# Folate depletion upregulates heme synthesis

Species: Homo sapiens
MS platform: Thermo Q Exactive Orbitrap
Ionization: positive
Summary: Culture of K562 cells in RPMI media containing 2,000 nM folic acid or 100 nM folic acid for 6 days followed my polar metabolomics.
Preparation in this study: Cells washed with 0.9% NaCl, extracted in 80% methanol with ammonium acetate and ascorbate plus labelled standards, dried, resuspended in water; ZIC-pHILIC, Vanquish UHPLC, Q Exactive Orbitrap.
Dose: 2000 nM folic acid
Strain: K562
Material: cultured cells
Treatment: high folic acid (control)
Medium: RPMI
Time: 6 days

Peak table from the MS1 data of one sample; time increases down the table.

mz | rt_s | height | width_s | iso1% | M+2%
185.045 | 514 | 2.1e5 | 11 | - | -
389.057 | 514 | 1.9e5 | 11 | - | -
199.024 | 514 | 1.8e5 | 11 | - | -
707.076 | 514 | 1.8e5 | 13 | - | -
164.092 | 514 | 1.7e5 | 9 | - | -
113.071 | 516 | 1.6e6 | 9 | - | -
127.039 | 516 | 1.5e6 | 11 | - | -
163.060 | 516 | 1.3e6 | 11 | - | -
162.076 | 516 | 1.3e6 | 11 | - | -
383.116 | 516 | 9.0e5 | 9 | - | -
97.029 | 516 | 9.0e5 | 11 | - | -
182.045 | 516 | 8.9e5 | 17 | - | -
230.066 | 516 | 8.8e5 | 15 | - | -
302.071 | 516 | 7.6e5 | 9 | - | -
208.082 | 516 | 7.5e5 | 15 | - | -
144.066 | 516 | 7.1e5 | 13 | - | -
218.066 | 516 | 6.4e5 | 15 | - | -
145.025 | 516 | 6.0e5 | 9 | - | -
162.051 | 516 | 5.9e5 | 9 | - | -
109.029 | 516 | 5.1e5 | 9 | - | -
357.114 | 516 | 5.0e5 | 11 | - | -
297.069 | 516 | 4.7e5 | 17 | - | -
184.024 | 516 | 4.3e5 | 11 | - | -
268.045 | 516 | 4.0e5 | 17 | - | -
161.096 | 516 | 2.5e5 | 24 | - | -
239.066 | 516 | 2.4e5 | 26 | - | -
202.035 | 516 | 2.1e5 | 13 | - | -
240.142 | 516 | 2.1e5 | 41 | - | -
362.071 | 516 | 1.9e5 | 15 | - | -
80.948 | 516 | 1.6e5 | 11 | - | -
271.045 | 516 | 1.6e5 | 9 | - | -
200.165 | 516 | 1.6e5 | 11 | - | -
253.081 | 516 | 1.4e5 | 9 | - | -
310.113 | 518 | 1.4e6 | 11 | - | -
401.215 | 518 | 1.1e6 | 19 | 18 | -
263.074 | 518 | 9.8e5 | 19 | - | -
332.147 | 518 | 9.3e5 | 9 | - | -
244.079 | 518 | 8.3e5 | 6 | - | -
292.103 | 518 | 7.5e5 | 11 | - | -
275.135 | 518 | 7.1e5 | 19 | - | -
228.050 | 518 | 7.1e5 | 17 | - | -
191.103 | 518 | 4.0e5 | 9 | - | -
317.182 | 518 | 3.5e5 | 6 | - | -
268.103 | 518 | 3.3e5 | 9 | - | -
165.087 | 518 | 2.6e5 | 17 | - | -
89.107 | 518 | 2.6e5 | 19 | - | -
286.103 | 518 | 2.4e5 | 9 | - | -
351.104 | 518 | 2.4e5 | 17 | - | -
328.066 | 518 | 2.2e5 | 9 | - | -
106.086 | 518 | 1.9e5 | 13 | - | -
125.071 | 518 | 1.9e5 | 9 | - | -
224.055 | 518 | 1.7e5 | 21 | - | -
375.199 | 520 | 1.1e6 | 11 | - | -
72.081 | 520 | 7.0e5 | 11 | - | -
157.074 | 520 | 4.1e5 | 9 | - | -
177.128 | 520 | 3.2e5 | 24 | - | -
176.092 | 520 | 2.9e5 | 34 | - | -
84.044 | 520 | 2.1e5 | 30 | - | -
158.165 | 520 | 2.1e5 | 9 | - | -
329.005 | 522 | 5.7e5 | 311 | - | -
125.076 | 522 | 5.5e5 | 13 | - | -
112.112 | 522 | 3.4e5 | 15 | - | -
138.066 | 522 | 2.9e5 | 9 | - | -
71.073 | 524 | 5.2e5 | 11 | - | -
666.133 | 526 | 1.3e6 | 15 | - | -
185.077 | 526 | 3.0e5 | 9 | - | -
261.605 | 529 | 1.5e6 | 11 | - | -
251.124 | 529 | 1.4e6 | 17 | - | -
389.179 | 529 | 1.4e6 | 11 | - | -
98.984 | 529 | 1.3e6 | 15 | - | -
86.096 | 529 | 1.1e6 | 13 | - | -
166.063 | 529 | 8.7e5 | 13 | - | -
240.100 | 529 | 8.1e5 | 11 | - | -
794.297 | 529 | 6.9e5 | 9 | - | -
91.772 | 529 | 2.3e5 | 15 | - | -
361.088 | 531 | 1.6e6 | 19 | - | -
105.110 | 531 | 1.5e6 | 13 | - | -
71.073 | 531 | 1.0e6 | 9 | - | -
523.199 | 531 | 8.5e5 | 11 | - | -
445.163 | 531 | 6.9e5 | 17 | - | -
90.055 | 533 | 1.6e6 | 17 | - | -
258.062 | 533 | 8.5e5 | 15 | - | -
768.121 | 533 | 8.5e5 | 15 | - | -
386.169 | 535 | 1.2e6 | 11 | - | -
337.090 | 535 | 3.9e5 | 9 | - | -
94.062 | 535 | 3.7e5 | 13 | - | -
177.128 | 535 | 2.8e5 | 15 | - | -
130.063 | 537 | 1.3e6 | 11 | - | -
201.051 | 537 | 5.9e5 | 24 | - | -
159.077 | 537 | 4.1e5 | 9 | - | -
180.087 | 537 | 3.3e5 | 11 | - | -
191.067 | 537 | 3.1e5 | 13 | - | -
361.077 | 537 | 1.9e5 | 11 | - | -
114.066 | 539 | 1.3e6 | 9 | - | -
129.070 | 539 | 6.3e5 | 11 | - | -
277.103 | 539 | 6.2e5 | 13 | - | -
190.108 | 539 | 5.0e5 | 15 | - | -
219.098 | 539 | 4.9e5 | 11 | - | -
340.154 | 539 | 4.6e5 | 11 | - | -
129.027 | 539 | 4.0e5 | 9 | - | -
297.069 | 539 | 3.0e5 | 9 | - | -
157.074 | 539 | 2.4e5 | 9 | - | -
111.075 | 539 | 1.8e5 | 9 | - | -
203.053 | 542 | 1.1e6 | 11 | - | -
230.186 | 542 | 9.6e5 | 15 | - | -
136.062 | 542 | 7.0e5 | 9 | - | -
213.099 | 542 | 6.1e5 | 45 | - | -
380.082 | 542 | 4.4e5 | 11 | - | -
155.045 | 542 | 3.7e5 | 11 | - | -
302.071 | 542 | 3.3e5 | 9 | - | -
186.106 | 542 | 3.1e5 | 9 | - | -
222.097 | 542 | 2.7e5 | 9 | - | -
386.147 | 542 | 2.3e5 | 9 | - | -
194.118 | 542 | 2.2e5 | 13 | - | -
278.086 | 542 | 2.1e5 | 9 | - | -
119.090 | 542 | 1.9e5 | 11 | - | -
161.096 | 542 | 1.7e5 | 11 | - | -
243.098 | 544 | 1.5e6 | 13 | - | -
129.139 | 544 | 9.0e5 | 17 | - | -
198.097 | 544 | 5.9e5 | 15 | - | -
72.081 | 544 | 5.6e5 | 15 | - | -
377.203 | 544 | 4.5e5 | 9 | - | -
191.049 | 544 | 4.2e5 | 11 | - | -
147.169 | 544 | 3.5e5 | 17 | - | -
259.093 | 544 | 2.4e5 | 17 | - | -
119.045 | 544 | 2.3e5 | 11 | - | -
760.584 | 546 | 5.0e5 | 26 | - | -
184.108 | 546 | 4.1e5 | 19 | - | -
194.085 | 546 | 4.1e5 | 45 | - | -
277.199 | 546 | 3.4e5 | 13 | - | -
89.107 | 546 | 3.0e5 | 11 | - | -
215.223 | 546 | 2.7e5 | 9 | - | -
82.014 | 546 | 2.3e5 | 22 | - | -
162.076 | 546 | 1.8e5 | 9 | - | -
116.071 | 548 | 1.0e6 | 17 | - | -
130.070 | 548 | 6.0e5 | 17 | - | -
112.112 | 548 | 4.0e5 | 19 | - | -
214.091 | 548 | 4.0e5 | 41 | - | -
220.082 | 548 | 3.4e5 | 9 | - | -
114.092 | 548 | 3.2e5 | 39 | - | -
232.083 | 548 | 3.1e5 | 15 | - | -
154.045 | 548 | 3.0e5 | 34 | - | -
199.181 | 548 | 2.9e5 | 39 | - | -
708.080 | 548 | 2.6e5 | 15 | - | -
73.901 | 548 | 2.4e5 | 11 | - | -
170.045 | 548 | 2.4e5 | 19 | - | -
124.087 | 548 | 2.3e5 | 11 | - | -
686.098 | 550 | 1.5e6 | 17 | 23 | -
73.789 | 550 | 7.9e5 | 11 | - | -
383.094 | 550 | 5.8e5 | 15 | - | -
305.098 | 550 | 3.7e5 | 30 | - | -
154.101 | 550 | 2.3e5 | 9 | - | -
130.011 | 552 | 1.1e6 | 9 | - | -
130.043 | 552 | 1.1e6 | 13 | - | -
235.634 | 552 | 9.1e5 | 15 | 47 | -
199.072 | 552 | 7.6e5 | 13 | - | -
130.041 | 552 | 6.7e5 | 11 | - | -
210.073 | 552 | 5.3e5 | 9 | - | -
112.039 | 552 | 5.1e5 | 15 | - | -
147.088 | 552 | 5.0e5 | 15 | - | -
147.064 | 552 | 4.8e5 | 13 | - | -
457.158 | 552 | 2.9e5 | 13 | - | -
226.050 | 552 | 2.1e5 | 11 | - | -
171.077 | 554 | 1.6e6 | 19 | - | -
151.048 | 554 | 1.1e6 | 17 | - | -
152.032 | 554 | 6.3e5 | 17 | - | -
315.115 | 554 | 6.1e5 | 9 | - | -
331.093 | 554 | 4.0e5 | 11 | - | -
299.088 | 554 | 2.8e5 | 17 | - | -
185.024 | 554 | 2.0e5 | 9 | - | -
249.108 | 557 | 1.5e6 | 22 | - | -
191.041 | 557 | 7.7e5 | 15 | - | -
147.085 | 557 | 5.4e5 | 15 | - | -
147.056 | 557 | 4.2e5 | 13 | - | -
130.033 | 557 | 4.2e5 | 15 | - | -
85.029 | 557 | 3.2e5 | 17 | - | -
130.036 | 557 | 3.1e5 | 15 | - | -
130.058 | 559 | 6.0e5 | 19 | - | -
185.033 | 559 | 2.9e5 | 11 | - | -
126.022 | 561 | 1.6e6 | 13 | - | -
171.149 | 561 | 6.5e5 | 56 | - | -
473.120 | 561 | 5.3e5 | 13 | - | -
188.019 | 561 | 3.6e5 | 11 | - | -
251.070 | 561 | 3.5e5 | 13 | - | -
74.024 | 561 | 3.3e5 | 17 | - | -
157.061 | 561 | 2.0e5 | 9 | - | -
304.114 | 561 | 1.9e5 | 9 | - | -
158.154 | 561 | 1.7e5 | 11 | - | -
155.043 | 563 | 1.3e6 | 11 | - | -
233.077 | 563 | 3.5e5 | 11 | - | -
88.039 | 563 | 3.3e5 | 11 | - | -
292.042 | 563 | 3.1e5 | 13 | - | -
269.077 | 563 | 2.4e5 | 13 | - | -
119.090 | 563 | 2.2e5 | 15 | - | -
323.145 | 563 | 2.1e5 | 9 | - | -
237.196 | 563 | 2.1e5 | 19 | - | -
225.054 | 563 | 1.9e5 | 9 | - | -
315.175 | 563 | 1.8e5 | 15 | - | -
331.002 | 563 | 1.8e5 | 17 | - | -
134.058 | 563 | 1.7e5 | 11 | - | -
125.071 | 563 | 1.7e5 | 17 | - | -
98.984 | 563 | 1.4e5 | 9 | - | -
190.071 | 565 | 8.8e5 | 11 | - | -
277.103 | 565 | 8.5e5 | 11 | - | -
239.139 | 565 | 6.7e5 | 21 | - | -
412.138 | 565 | 5.6e5 | 9 | - | -
190.108 | 565 | 5.4e5 | 21 | - | -
299.124 | 565 | 5.1e5 | 13 | - | -
352.055 | 565 | 4.6e5 | 13 | - | -
176.103 | 565 | 4.1e5 | 13 | - | -
228.050 | 565 | 3.5e5 | 13 | - | -
361.172 | 565 | 2.9e5 | 11 | - | -
374.037 | 565 | 2.8e5 | 11 | - | -
268.103 | 565 | 2.8e5 | 15 | - | -
172.061 | 565 | 2.6e5 | 11 | - | -
344.181 | 565 | 2.0e5 | 11 | - | -
194.118 | 565 | 1.7e5 | 17 | - | -
308.019 | 565 | 1.4e5 | 10 | - | -
100.039 | 565 | 9.8e4 | 9 | - | -
346.047 | 567 | 1.5e6 | 17 | - | -
136.061 | 567 | 1.3e6 | 15 | - | -
659.140 | 567 | 4.9e5 | 13 | - | -
277.199 | 567 | 3.5e5 | 19 | - | -
186.040 | 567 | 3.3e5 | 45 | - | -
228.196 | 567 | 2.8e5 | 23 | - | -
91.058 | 567 | 2.6e5 | 11 | - | -
186.160 | 567 | 2.5e5 | 15 | - | -
226.180 | 567 | 1.7e5 | 13 | - | -
144.982 | 567 | 1.7e5 | 11 | - | -
251.000 | 567 | 1.6e5 | 13 | - | -
83.060 | 567 | 9.2e4 | 13 | - | -
307.949 | 569 | 5.1e5 | 9 | - | -
162.088 | 569 | 5.1e5 | 13 | - | -
142.032 | 569 | 4.8e5 | 8 | - | -
308.120 | 569 | 4.8e5 | 8 | - | -
306.082 | 569 | 4.7e5 | 19 | - | -
76.020 | 569 | 3.8e5 | 11 | - | -
346.038 | 569 | 3.2e5 | 11 | - | -
123.040 | 569 | 3.1e5 | 39 | - | -
653.122 | 569 | 3.0e5 | 13 | - | -
267.098 | 569 | 2.6e5 | 9 | - | -
761.588 | 569 | 2.5e5 | 15 | - | -
124.087 | 569 | 1.8e5 | 11 | - | -
76.022 | 572 | 1.4e6 | 15 | - | -
162.022 | 572 | 1.3e6 | 13 | - | -
291.065 | 572 | 6.7e5 | 13 | - | -
290.081 | 572 | 6.0e5 | 13 | - | -
245.059 | 572 | 5.6e5 | 11 | - | -
77.022 | 572 | 4.2e5 | 13 | - | -
88.048 | 572 | 4.1e5 | 9 | - | -
177.128 | 572 | 3.2e5 | 26 | - | -
158.166 | 572 | 3.1e5 | 19 | - | -
229.082 | 572 | 2.9e5 | 11 | - | -
247.093 | 572 | 2.1e5 | 11 | - | -
245.077 | 572 | 1.9e5 | 13 | - | -
144.012 | 572 | 1.9e5 | 8 | - | -
214.035 | 572 | 1.6e5 | 11 | - | -
173.056 | 572 | 1.3e5 | 11 | - | -
159.117 | 572 | 1.3e5 | 9 | - | -
637.158 | 574 | 1.1e6 | 15 | 24 | -
252.108 | 574 | 9.0e5 | 11 | - | -
308.235 | 574 | 6.9e5 | 13 | - | -
333.176 | 574 | 6.3e5 | 11 | - | -
329.005 | 574 | 5.9e5 | 51 | - | -
519.180 | 574 | 4.3e5 | 8 | - | -
492.122 | 574 | 3.8e5 | 8 | - | -
391.194 | 574 | 3.7e5 | 8 | - | -
116.017 | 574 | 2.9e5 | 13 | - | -
112.112 | 574 | 2.2e5 | 17 | - | -
185.092 | 574 | 2.2e5 | 8 | - | -
298.097 | 576 | 1.2e6 | 11 | - | -
120.066 | 576 | 1.1e6 | 11 | - | -
129.139 | 576 | 6.2e5 | 23 | - | -
191.067 | 576 | 4.1e5 | 15 | - | -
307.942 | 576 | 4.0e5 | 15 | - | -
82.014 | 576 | 1.9e5 | 17 | - | -
250.093 | 578 | 9.1e5 | 11 | - | -
86.096 | 578 | 8.0e5 | 6 | - | -
184.055 | 580 | 1.0e6 | 11 | - | -
263.055 | 580 | 5.2e5 | 11 | - | -
148.012 | 580 | 4.1e5 | 13 | - | -
71.073 | 580 | 4.0e5 | 17 | - | -
425.045 | 580 | 3.8e5 | 13 | - | -
198.053 | 582 | 1.3e6 | 15 | - | -
149.058 | 582 | 8.3e5 | 15 | - | -
131.034 | 582 | 5.4e5 | 11 | - | -
148.055 | 584 | 1.1e6 | 9 | - | -
582.211 | 584 | 9.2e5 | 11 | - | -
148.108 | 584 | 4.1e5 | 9 | - | -
80.974 | 584 | 3.5e5 | 15 | - | -
158.045 | 586 | 1.5e6 | 17 | - | -
184.046 | 586 | 1.4e6 | 17 | - | -
166.063 | 586 | 1.0e6 | 17 | - | -
183.801 | 586 | 5.0e5 | 15 | - | -
222.029 | 589 | 8.0e5 | 21 | - | -
184.088 | 593 | 1.4e6 | 11 | - | -
395.161 | 593 | 9.5e5 | 26 | - | -
129.139 | 593 | 4.9e5 | 15 | - | -
345.106 | 593 | 3.6e5 | 9 | - | -
74.024 | 595 | 1.1e6 | 13 | - | -
136.061 | 595 | 5.5e5 | 15 | - | -
269.029 | 595 | 5.5e5 | 54 | - | -
200.056 | 595 | 4.4e5 | 19 | - | -
464.098 | 595 | 2.8e5 | 13 | - | -
323.088 | 595 | 2.6e5 | 13 | - | -
264.048 | 597 | 6.3e5 | 43 | - | -
340.028 | 597 | 4.8e5 | 32 | - | -
378.069 | 597 | 4.7e5 | 11 | - | -
188.176 | 597 | 4.1e5 | 52 | - | -
264.055 | 597 | 3.9e5 | 13 | - | -
112.112 | 597 | 2.5e5 | 15 | - | -
336.140 | 597 | 1.6e5 | 9 | - | -
184.005 | 599 | 7.9e5 | 11 | - | -
611.102 | 599 | 3.2e5 | 11 | - | -
284.032 | 599 | 1.1e5 | 13 | - | -
227.223 | 601 | 8.0e5 | 43 | - | -
263.050 | 601 | 6.0e5 | 26 | - | -
450.020 | 601 | 5.0e5 | 11 | - | -
271.104 | 601 | 3.7e5 | 13 | - | -
361.052 | 601 | 3.4e5 | 9 | - | -
450.006 | 601 | 2.7e5 | 15 | - | -
263.088 | 601 | 2.7e5 | 9 | - | -
250.093 | 601 | 2.6e5 | 13 | - | -
348.071 | 601 | 2.4e5 | 17 | - | -
71.073 | 601 | 2.4e5 | 11 | - | -
791.154 | 601 | 2.4e5 | 19 | - | -
245.077 | 601 | 2.4e5 | 22 | - | -
100.039 | 601 | 1.6e5 | 61 | - | -
226.180 | 601 | 1.6e5 | 11 | - | -
522.136 | 604 | 1.3e6 | 13 | 17 | -
489.115 | 604 | 1.2e6 | 13 | - | -
184.008 | 604 | 6.6e5 | 17 | - | -
261.570 | 604 | 3.4e5 | 22 | - | -
178.071 | 604 | 3.3e5 | 15 | - | -
280.066 | 604 | 2.8e5 | 15 | - | -
310.113 | 604 | 2.1e5 | 13 | - | -
428.180 | 604 | 2.1e5 | 13 | - | -
166.128 | 604 | 1.2e5 | 19 | - | -
125.071 | 604 | 1.2e5 | 9 | - | -
757.088 | 606 | 3.6e5 | 13 | 32 | -
202.108 | 606 | 2.6e5 | 13 | - | -
148.080 | 606 | 2.3e5 | 17 | - | -
761.588 | 606 | 2.0e5 | 26 | - | -
132.077 | 606 | 1.4e5 | 17 | - | -
212.043 | 608 | 1.4e6 | 13 | - | -
405.010 | 608 | 9.9e5 | 15 | 15 | -
276.119 | 608 | 8.6e5 | 24 | - | -
300.084 | 608 | 7.1e5 | 11 | - | -
315.059 | 608 | 7.0e5 | 13 | - | -
215.067 | 608 | 6.9e5 | 19 | - | -
215.016 | 608 | 5.2e5 | 13 | - | -
709.663 | 608 | 2.2e5 | 19 | - | -
192.033 | 608 | 1.7e5 | 11 | - | -
625.115 | 608 | 1.7e5 | 13 | - | -
259.093 | 608 | 1.5e5 | 19 | - | -
164.035 | 608 | 1.4e5 | 11 | - | -
324.059 | 610 | 1.4e6 | 15 | - | -
210.040 | 610 | 1.3e6 | 15 | 8 | -
615.155 | 610 | 1.1e6 | 15 | 25 | -
630.071 | 610 | 1.1e6 | 19 | 23 | -
216.051 | 610 | 7.7e5 | 17 | - | -
144.066 | 610 | 7.2e5 | 17 | - | -
476.097 | 610 | 6.7e5 | 15 | 19 | -
168.066 | 610 | 6.0e5 | 13 | - | -
773.152 | 610 | 5.8e5 | 13 | 33 | -
422.036 | 610 | 5.7e5 | 15 | - | -
205.082 | 610 | 5.0e5 | 13 | - | -
220.082 | 610 | 4.0e5 | 13 | - | -
274.092 | 610 | 3.4e5 | 13 | - | -
126.055 | 610 | 2.4e5 | 17 | - | -
292.103 | 610 | 2.0e5 | 13 | - | -
171.138 | 610 | 1.2e5 | 28 | - | -
279.159 | 610 | 1.1e5 | 48 | - | -
104.104 | 612 | 7.3e5 | 13 | - | -
116.071 | 612 | 6.9e5 | 19 | - | -
129.066 | 612 | 5.3e5 | 7 | - | -
112.051 | 612 | 3.9e5 | 17 | - | -
239.032 | 612 | 3.4e5 | 15 | - | -
198.040 | 612 | 2.7e5 | 17 | - | -
224.077 | 612 | 1.5e5 | 11 | - | -
228.232 | 612 | 1.4e5 | 52 | - | -
155.107 | 612 | 1.4e5 | 54 | - | -
536.166 | 612 | 1.4e5 | 13 | - | -
185.092 | 612 | 1.3e5 | 9 | - | -
248.076 | 612 | 1.2e5 | 11 | - | -
190.108 | 614 | 4.9e5 | 209 | - | -
105.104 | 614 | 4.5e5 | 20 | - | -
760.585 | 614 | 4.4e5 | 28 | - | -
270.045 | 614 | 2.3e5 | 22 | - | -
289.067 | 614 | 1.5e5 | 9 | - | -
291.083 | 614 | 1.5e5 | 24 | - | -
811.131 | 614 | 1.3e5 | 9 | - | -
260.053 | 614 | 1.1e5 | 9 | - | -
157.014 | 614 | 9.9e4 | 11 | - | -
204.050 | 617 | 9.5e5 | 13 | 9 | -
104.111 | 617 | 9.5e5 | 13 | - | -
171.006 | 617 | 4.0e5 | 13 | - | -
174.040 | 617 | 3.3e5 | 13 | - | -
260.077 | 617 | 2.9e5 | 13 | - | -
167.069 | 617 | 2.2e5 | 17 | - | -
